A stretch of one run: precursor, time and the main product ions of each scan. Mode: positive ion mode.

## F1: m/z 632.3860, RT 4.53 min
mz,intensity
229.1551,100
316.1861,18
526.3234,15
230.1567,13
625.3646,9
298.1729,9
313.1880,7
217.1329,7
512.2833,5
200.1035,5
185.0906,4
317.1863,4
426.2009,4
527.3224,4
384.2220,3
626.3657,3
183.1492,3
211.1455,3

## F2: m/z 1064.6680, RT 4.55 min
mz,intensity
1064.6732,100
526.3203,90
836.5283,32
527.3267,31
539.3543,24
837.5099,15
818.5098,11
426.2647,11
749.4963,10
639.4099,10
540.3513,9
313.1858,8
838.5431,8
819.5188,7
480.2746,7
750.4988,7
640.4174,6
298.1779,5

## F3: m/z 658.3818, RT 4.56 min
mz,intensity
229.1543,100
316.1841,19
458.3068,16
526.3212,16
230.1578,16
200.1030,13
571.3856,12
642.4304,12
655.3749,12
244.0908,10
237.1337,10
527.3230,10
183.1485,9
159.0937,9
320.1559,8
298.1757,8
459.3109,6
172.1092,6

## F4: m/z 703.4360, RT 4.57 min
mz,intensity
364.1839,100
245.1269,67
217.1339,43
227.1743,43
302.1507,34
199.1811,32
267.1326,20
365.1900,20
159.0932,19
86.1002,10
246.1316,10
120.0856,10
228.1793,9
477.2691,9
346.1685,9
129.1013,8
211.1492,7
478.2729,6

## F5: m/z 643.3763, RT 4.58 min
mz,intensity
229.1552,100
230.1581,22
298.1786,14
526.3212,12
316.1950,10
313.1864,10
428.2509,10
200.0993,9
244.1219,8
215.1447,7
242.1463,7
185.1231,6
185.0956,6
183.1494,6
625.3665,6
554.2487,6
263.1351,5
132.0819,5

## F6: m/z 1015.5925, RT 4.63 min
mz,intensity
462.2645,100
480.2774,67
498.2862,64
463.2717,29
516.2989,27
499.2899,19
481.2779,17
464.2773,10
337.2533,10
517.2988,10
482.2759,7
500.2914,6
1015.5953,3
465.2764,3
518.2959,3
496.2824,2

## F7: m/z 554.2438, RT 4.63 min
mz,intensity
554.2438,100
536.2292,12
148.0063,9
518.2144,4
484.2448,4
537.2507,3
395.2554,3
337.2519,3
184.0783,3
485.2492,3
520.2682,3
185.1324,3
502.2598,2
538.2848,2
199.1512,2
173.1345,2
462.2526,2
516.1769,2

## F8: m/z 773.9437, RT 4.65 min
mz,intensity
462.2654,100
480.2755,67
498.2865,65
516.2966,29
463.2687,28
481.2783,20
499.2879,18
337.2507,10
464.2644,9
517.3016,9
482.2748,6
500.2888,5
338.2543,3
518.3013,3
538.2775,2
483.2835,2

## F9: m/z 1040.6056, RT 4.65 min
mz,intensity
1031.5894,100
1032.5944,70
516.2972,57
498.2862,45
533.3234,41
1033.5927,39
480.2749,19
538.2805,19
517.2975,17
499.2859,13
463.2684,12
462.2763,11
534.3306,11
539.2784,10
1034.6006,9
518.2999,9
481.2761,9
500.2829,6

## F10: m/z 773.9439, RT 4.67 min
mz,intensity
462.2649,100
480.2756,71
498.2857,64
516.2956,34
463.2684,28
481.2790,20
499.2902,20
517.2974,11
337.2506,10
464.2662,8
482.2814,7
500.2888,6
518.2983,2
538.2802,2
319.2388,2

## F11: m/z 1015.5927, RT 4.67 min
mz,intensity
462.2658,100
480.2736,60
498.2868,55
516.2983,31
463.2683,26
499.2882,18
481.2789,16
464.2747,13
337.2501,11
517.3060,10
482.2802,7
500.2935,6
1015.5870,5
501.2899,5
483.2860,4
518.3065,4
518.2811,3
462.2046,3

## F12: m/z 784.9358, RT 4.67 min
mz,intensity
538.2783,100
462.2627,83
480.2736,59
498.2865,45
516.2982,31
539.2819,30
499.2904,25
463.2687,21
481.2822,20
540.2762,12
464.2680,9
520.2711,8
337.2513,7
533.3196,7
521.2749,6
517.3026,6
413.2404,6
243.1288,6

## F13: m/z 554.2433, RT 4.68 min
mz,intensity
554.2438,100
536.2347,12
184.0746,9
538.2755,8
337.2587,8
520.2678,7
502.2557,5
518.2185,5
537.2365,5
413.2626,4
148.0075,4
463.2646,4
484.2426,3
501.2303,3
519.2230,3
395.2622,3
146.1255,3
396.2516,3

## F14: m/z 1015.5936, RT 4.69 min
mz,intensity
462.2659,100
480.2739,69
498.2868,56
516.2957,30
463.2714,26
481.2790,19
499.2903,16
464.2762,15
517.3002,11
337.2495,9
482.2828,9
500.2934,6
518.2977,3
1015.6052,3
483.2874,2

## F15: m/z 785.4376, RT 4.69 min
mz,intensity
538.2810,100
462.2631,68
498.2877,37
480.2785,34
539.2796,27
516.2975,22
481.2726,21
337.2534,16
463.2735,15
499.2853,14
482.2806,12
540.2836,11
464.2732,6
520.2760,6
533.3245,6
517.3060,6
413.2649,5
539.2225,4

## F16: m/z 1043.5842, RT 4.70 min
mz,intensity
1031.5890,100
516.2958,60
1032.5931,54
533.3247,44
1033.5953,29
498.2881,26
480.2775,22
499.2889,18
462.2613,17
517.2993,17
538.2789,15
463.2586,11
518.3034,10
1034.5914,8
500.2829,7
539.2775,7
534.3260,5
1015.5920,4

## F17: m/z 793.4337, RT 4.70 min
mz,intensity
538.2806,100
462.2664,83
498.2864,75
516.2950,67
480.2753,52
499.2852,29
463.2688,27
533.3209,26
539.2864,21
517.2985,17
534.3207,14
337.2552,14
481.2792,12
500.2886,12
464.2664,11
540.2874,11
521.2785,8
518.2955,7

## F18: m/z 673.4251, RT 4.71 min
mz,intensity
334.1746,100
227.1754,50
237.1241,45
217.1348,44
199.1807,41
245.1282,39
335.1754,20
447.2602,12
218.1372,12
86.1024,12
246.1292,12
228.1725,9
238.1313,8
120.0837,7
141.0714,7
296.2464,6
229.1579,5
147.0815,5

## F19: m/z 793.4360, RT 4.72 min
mz,intensity
538.2775,100
480.2773,61
462.2674,59
498.2843,58
516.2996,33
533.3182,21
539.2836,18
517.2985,13
463.2659,13
481.2755,12
464.2755,12
337.2516,10
560.2559,9
518.2877,9
554.2493,8
499.2915,7
520.2701,7
413.2628,7

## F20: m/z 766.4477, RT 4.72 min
mz,intensity
462.2628,100
480.2764,71
516.2954,49
498.2896,46
463.2698,29
464.2676,23
517.2972,21
500.2896,20
499.2982,15
481.2820,14
482.2820,13
465.2880,12
213.1636,10
207.1044,9
539.2837,9
337.2471,8
483.2940,8
185.1629,8

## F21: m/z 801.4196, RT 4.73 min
mz,intensity
516.2990,100
462.2652,86
498.2891,66
480.2726,64
538.2748,46
463.2636,30
533.3262,28
503.2894,28
517.2926,20
464.2721,19
481.2772,18
337.2502,16
499.2882,15
560.2569,14
539.2807,13
551.1964,12
561.2694,10
500.2928,9

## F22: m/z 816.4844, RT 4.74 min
mz,intensity
503.2834,100
504.2893,31
462.2678,11
505.2866,10
358.1820,7
406.2296,7
129.1037,6
463.2696,6
480.2758,6
314.2051,5
296.1942,5
337.2538,5
539.2938,5
538.2815,5
86.1019,5
352.2244,5
136.0762,4
146.1185,4

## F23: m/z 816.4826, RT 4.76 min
mz,intensity
503.2836,100
504.2893,28
462.2609,27
538.2795,17
337.2490,16
358.1751,10
201.1258,8
226.1151,7
314.2021,7
816.4901,7
463.2621,7
481.2696,6
498.2825,6
560.2589,6
480.2596,6
539.2670,6
213.1202,5
526.3287,5

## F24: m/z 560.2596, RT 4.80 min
mz,intensity
560.2601,100
263.1355,20
340.1798,15
227.1731,14
337.2506,13
254.1178,13
110.0739,10
304.1515,9
358.1999,9
197.1327,9
243.1679,8
116.0775,8
251.1214,8
139.0735,7
463.2776,7
110.0986,7
167.1539,7
415.1849,7

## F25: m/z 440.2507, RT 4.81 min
mz,intensity
120.0842,100
137.0658,14
177.0547,12
86.1034,11
267.1419,9
103.0586,7
163.0773,7
122.0921,5
213.1196,5
179.0866,5
221.1469,4
337.1967,4
140.0820,4
121.0841,4
129.1006,4
121.0682,4
174.0667,4
226.1195,4

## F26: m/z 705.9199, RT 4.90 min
mz,intensity
376.2218,100
377.2239,63
673.3938,36
211.1409,35
298.1763,30
625.3650,21
183.1481,18
463.2679,17
353.2330,16
86.1024,15
280.1611,15
512.2877,13
201.1178,11
674.4035,11
120.0814,10
426.2624,9
129.1035,9
497.3065,9

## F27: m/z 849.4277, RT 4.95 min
mz,intensity
449.2147,100
450.2191,31
284.1377,26
159.0951,19
256.1436,19
849.4303,15
352.1631,14
807.9970,13
462.2643,11
177.0545,8
636.3107,8
383.2058,8
635.2988,7
285.1393,6
463.2797,6
480.2639,5
439.1807,5
464.2728,5

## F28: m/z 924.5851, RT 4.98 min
mz,intensity
462.2646,100
922.0111,96
480.2763,86
498.2872,50
516.2961,29
923.0174,25
463.2680,25
481.2812,24
337.2510,10
499.2912,10
517.2991,10
464.2754,9
482.2755,6
500.2887,4
373.2690,3
496.2829,3
338.2572,3
518.2978,2

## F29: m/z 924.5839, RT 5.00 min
mz,intensity
922.0114,100
462.2658,82
480.2772,56
498.2880,35
923.0161,24
463.2703,24
516.2996,15
481.2806,11
464.2798,8
337.2516,7
482.2823,6
499.2899,6
500.2922,4
518.2957,3
517.3032,3
498.2279,2
338.2472,2
921.8740,2

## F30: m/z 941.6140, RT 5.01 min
mz,intensity
516.2962,100
498.2914,67
462.2653,56
480.2781,54
533.3209,42
538.2773,40
517.2982,30
463.2762,23
481.2760,17
534.3261,15
482.2636,14
337.2471,14
500.2855,13
197.1354,12
227.1734,12
499.2895,10
518.3111,9
520.2730,9

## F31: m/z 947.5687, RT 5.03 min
mz,intensity
538.2778,100
539.2819,21
540.2805,11
462.2591,5
516.2903,5
177.0612,5
480.2759,5
226.1255,4
520.2713,4
337.2569,4
534.3338,4
374.2001,3
440.2749,3
426.1657,3
543.8370,3
941.6561,3
498.2813,3
263.1354,3

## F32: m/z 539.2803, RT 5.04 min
mz,intensity
148.0062,100
484.2450,27
413.2695,22
395.2550,21
502.2606,18
149.0050,10
396.2712,9
359.2341,7
520.2652,6
414.2636,5
439.2944,5
337.2545,4
465.2668,4
197.1051,4
150.0017,4
186.1276,4
251.1811,4
521.2729,4

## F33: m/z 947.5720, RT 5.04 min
mz,intensity
538.2785,100
539.2816,37
540.2797,15
462.2660,9
520.2760,8
516.2910,5
534.3309,4
541.2853,4
132.1069,4
104.0612,4
431.2564,3
536.3328,3
540.3946,3
518.2999,3
502.2807,3
517.2836,3
533.3197,3
481.2840,3

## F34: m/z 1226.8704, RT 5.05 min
mz,intensity
373.2720,100
391.2833,30
374.2734,20
817.5865,16
355.2647,14
392.2852,9
818.5966,7
375.2741,6
427.2565,5
462.2689,5
819.5844,5
533.3217,4
480.2776,4
337.2463,4
356.2650,3
498.2902,3
391.1967,2
463.2765,2

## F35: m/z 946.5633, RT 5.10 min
mz,intensity
538.2808,100
462.2707,25
539.2861,22
499.2877,18
463.2661,16
520.2728,14
502.2546,13
379.2988,13
177.0536,11
244.0866,11
395.2520,9
542.2545,9
560.2608,9
201.1212,8
245.0779,8
361.2788,8
413.2686,8
495.2463,8

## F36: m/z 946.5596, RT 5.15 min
mz,intensity
538.2792,100
539.2773,21
520.2713,12
462.2717,11
517.3064,10
522.2844,9
516.3071,8
521.2762,7
523.2908,7
499.2903,7
480.2827,6
132.1081,6
556.2578,6
481.2837,6
482.2754,5
498.2902,5
534.3432,5
540.2709,5

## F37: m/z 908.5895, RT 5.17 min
mz,intensity
464.2828,100
465.2866,29
482.2928,23
500.3016,10
483.2960,8
480.2798,6
466.2850,5
498.2847,4
462.2661,3
373.2728,3
484.2946,3
481.2756,3
431.2802,3
501.3087,3
177.0569,2

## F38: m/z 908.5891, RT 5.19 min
mz,intensity
464.2815,100
465.2830,31
482.2886,24
500.3012,14
466.2896,12
480.2715,11
339.2656,9
483.2951,6
502.3186,5
501.3049,5
136.0777,4
482.2410,4
462.2637,4
186.1311,4
498.2826,4
229.1246,3
544.2700,3
484.2909,3

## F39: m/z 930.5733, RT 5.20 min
mz,intensity
522.2882,100
523.2866,37
504.2639,24
504.2893,22
464.2771,17
524.2788,17
500.3087,13
462.2681,11
416.2428,11
501.3018,10
481.2775,10
482.2787,10
465.2744,9
197.1317,9
356.2822,7
545.2656,7
544.2795,7
618.3386,7

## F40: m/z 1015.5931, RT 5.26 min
mz,intensity
464.2800,100
480.2761,78
500.3028,64
482.2893,58
462.2682,52
498.2907,45
465.2859,28
516.2949,25
499.2928,21
501.3078,20
463.2705,18
483.3041,13
337.2493,12
502.3043,11
522.2786,10
481.2712,10
504.2760,10
466.2942,9

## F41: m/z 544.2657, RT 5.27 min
mz,intensity
544.2673,100
147.0466,12
538.2647,9
399.1647,7
526.2529,7
164.0436,7
158.0615,7
234.0347,7
416.2263,7
86.1072,6
411.1922,6
153.1200,6
277.1432,6
489.2697,6
132.1114,6
527.3571,6
137.0954,6
267.2055,6

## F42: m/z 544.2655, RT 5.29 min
mz,intensity
544.2665,100
183.1465,8
135.0065,7
151.0607,6
275.1973,5
171.1140,5
136.0819,5
169.0831,5
399.3192,5
284.1209,5
180.1523,4
227.0872,4
191.1143,4
487.2363,4
252.0520,4

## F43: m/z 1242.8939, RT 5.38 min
mz,intensity
817.5800,100
426.3181,69
818.5834,52
834.6071,52
835.6100,27
427.3219,18
819.5870,14
373.2706,10
839.5617,7
836.6135,7
799.5688,4
355.2612,3
428.3244,3
374.2739,3
820.5872,2
391.2813,2

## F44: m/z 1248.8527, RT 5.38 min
mz,intensity
839.5636,100
840.5674,56
818.5844,36
431.2747,31
426.3196,29
819.5878,27
427.3229,22
841.5677,18
835.6118,16
836.6138,15
817.5828,14
820.5911,10
432.2776,8
428.3266,8
373.2715,7
834.6065,6
374.2761,5
837.6151,5

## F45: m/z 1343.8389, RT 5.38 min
mz,intensity
839.5652,100
840.5704,61
841.5704,12
373.2715,6
431.2740,6
842.5600,5
932.5831,4
523.2867,4
839.4835,4
526.3560,3
533.3091,3
391.2894,3
516.2986,3
526.3068,3
366.1402,2
837.5325,2

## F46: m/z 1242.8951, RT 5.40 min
mz,intensity
817.5814,100
426.3194,74
818.5848,51
834.6085,51
835.6117,27
427.3230,19
819.5875,14
373.2721,11
839.5648,10
836.6157,7
799.5717,4
355.2614,3
374.2750,3
428.3254,3
391.2824,3
431.2744,2
820.5900,2
800.5731,2

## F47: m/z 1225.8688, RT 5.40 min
mz,intensity
817.5807,100
818.5845,51
373.2719,40
819.5869,14
799.5704,12
355.2618,11
374.2753,10
800.5745,6
391.2824,5
356.2637,2
781.5628,2
820.5878,2

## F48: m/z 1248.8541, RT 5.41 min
mz,intensity
839.5642,100
840.5685,55
431.2751,42
426.3195,27
818.5864,24
427.3221,22
819.5883,21
841.5696,14
835.6108,11
817.5803,10
432.2799,10
820.5944,8
836.6160,8
428.3247,8
373.2735,8
374.2742,5
842.5717,4
834.6046,4

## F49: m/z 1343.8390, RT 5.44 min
mz,intensity
839.5582,100
840.5651,35
841.5791,15
522.2706,8
355.2722,7
841.4951,6
214.1154,5
426.3225,5
431.2763,5
1195.8815,5
1340.9825,5
870.4993,5
1255.8768,5
560.2710,4
851.4234,4
753.2609,4
427.3477,4
480.3114,4

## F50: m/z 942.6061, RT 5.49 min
mz,intensity
534.3148,100
516.2979,64
498.2880,52
533.3210,42
538.2784,36
535.3169,33
517.3002,30
480.2654,29
463.2643,16
462.2673,15
518.3148,15
355.2549,14
499.2826,12
536.3328,11
257.1289,10
475.2471,10
104.1097,10
273.1219,10

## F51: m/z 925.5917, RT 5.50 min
mz,intensity
922.0112,100
923.0095,37
462.2654,16
498.2826,12
480.2771,11
464.2778,10
500.2952,9
516.2964,9
924.0272,7
482.2960,5
499.2758,5
463.2650,4
481.2740,4
567.2924,3
185.0805,3
129.1084,3
226.1203,2
84.0855,2

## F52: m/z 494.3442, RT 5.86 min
mz,intensity
184.0739,100
104.1118,31
494.3419,21
333.2402,15
85.0344,13
123.0511,10
185.0796,7
125.0042,7
86.1029,5
166.0651,5
151.0791,5
225.1710,5
149.0626,4
95.0934,4
339.2506,4
181.9905,4
230.9978,4
334.2437,4

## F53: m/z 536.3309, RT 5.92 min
mz,intensity
184.0758,100
213.1642,11
185.0765,10
185.1364,10
104.1114,9
197.1327,8
215.1764,7
117.0704,6
493.1178,6
264.0689,6
395.2655,6
135.0043,6
331.1245,6
107.0949,5
113.1025,5
477.2614,5
433.2933,5
109.0978,5

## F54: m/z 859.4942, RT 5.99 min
mz,intensity
437.1935,100
438.1944,23
490.2841,12
468.3132,10
445.2903,5
184.0782,3
104.1108,3
439.1830,3
491.2822,2

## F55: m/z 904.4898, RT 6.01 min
mz,intensity
490.2861,100
491.2904,23
431.2124,22
104.1117,14
437.1927,6
492.2962,5
432.2202,4

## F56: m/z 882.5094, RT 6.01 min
mz,intensity
468.3063,100
469.3105,22
184.0751,15
104.1115,8
450.2963,5
490.2896,4
437.1932,4
470.3131,3

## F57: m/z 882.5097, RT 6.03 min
mz,intensity
468.3075,100
469.3123,17
104.1119,14
184.0763,11
437.1911,9
490.2894,6
469.2616,5
450.2965,4
470.3069,3
185.0818,3
135.0048,2
413.3093,2

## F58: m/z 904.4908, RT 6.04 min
mz,intensity
490.2905,100
491.2903,43
104.1110,21
431.2190,15
437.2003,10
438.2148,5
432.2174,5
492.3078,4
136.0773,4
493.2984,3
184.0703,3
437.1524,2
86.1024,2
165.1031,2
497.3084,2
223.0575,2
431.1508,2
490.1095,2

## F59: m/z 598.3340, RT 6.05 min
mz,intensity
208.0607,100
162.0574,96
190.0510,67
355.2632,37
356.2688,11
163.0625,10
209.0645,10
191.0525,7
159.1189,6
98.9899,6
192.0706,5
337.2455,5
227.1453,5
259.1662,4
119.0881,4
145.1032,4
110.0766,4
437.1862,4

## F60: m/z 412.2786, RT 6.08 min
mz,intensity
119.0892,100
107.0928,19
95.0879,15
135.0836,14
187.1443,11
149.1365,10
109.0725,9
104.0653,8
91.0615,8
186.0282,8
177.1744,7
224.1579,7
135.0689,6
161.1300,6
223.0904,6
107.0491,6
149.0606,6
220.9364,6

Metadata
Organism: Mus musculus
Instrument: maXis 4G
Extract: methanol-water (7:3)
Material: stomach
Treatment: taurocholic acid gavage
Title: Bile acids gavage experiment
Tags: bile acids, mice
